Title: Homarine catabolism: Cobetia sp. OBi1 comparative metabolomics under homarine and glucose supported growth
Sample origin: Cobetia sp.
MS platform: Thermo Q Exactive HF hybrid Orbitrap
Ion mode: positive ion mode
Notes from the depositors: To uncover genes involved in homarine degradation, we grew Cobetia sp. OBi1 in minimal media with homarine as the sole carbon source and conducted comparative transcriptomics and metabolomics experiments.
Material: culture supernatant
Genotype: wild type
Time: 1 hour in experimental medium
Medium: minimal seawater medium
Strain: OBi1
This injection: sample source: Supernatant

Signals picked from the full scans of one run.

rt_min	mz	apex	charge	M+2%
8.35	257.151	3.7e4	-	-
8.35	189.950	3.4e4	-	-
8.35	191.948	2.8e4	-	-
8.35	140.986	2.7e4	-	-
8.35	213.160	2.4e4	-	-
8.35	384.359	2.2e4	-	-
8.37	258.118	1.2e5	-	-
8.37	437.044	3.0e4	-	-
8.37	272.143	2.7e4	-	-
8.37	196.081	2.4e4	-	-
8.37	242.123	1.9e4	-	-
8.37	156.102	1.6e4	-	-
8.39	415.136	4.1e4	-	-
8.39	156.038	3.2e4	-	-
8.39	107.071	3.1e4	-	-
8.39	140.107	1.8e4	-	-
8.39	85.040	1.8e4	-	-
8.39	126.092	1.7e4	-	-
8.40	193.010	1.3e5	-	-
8.40	213.108	6.1e4	-	-
8.40	106.053	4.3e4	-	-
8.40	331.084	3.7e4	-	-
8.40	383.115	2.4e4	-	-
8.40	157.058	2.2e4	-	-
8.40	208.181	1.8e4	-	-
8.40	73.085	1.7e4	-	-
8.42	218.063	3.3e4	-	-
8.42	185.076	2.8e4	-	-
8.42	194.006	1.8e4	-	-
8.43	232.155	7.5e4	-	-
8.43	228.144	2.9e4	-	-
8.43	121.029	2.7e4	-	-
8.43	120.066	2.4e4	-	-
8.43	133.134	2.0e4	-	-
8.45	236.150	4.3e4	-	-
8.45	140.127	3.3e4	-	-
8.45	251.985	2.4e4	-	-
8.45	178.040	2.3e4	-	-
8.45	407.050	2.2e4	-	-
8.45	340.349	2.1e4	-	-
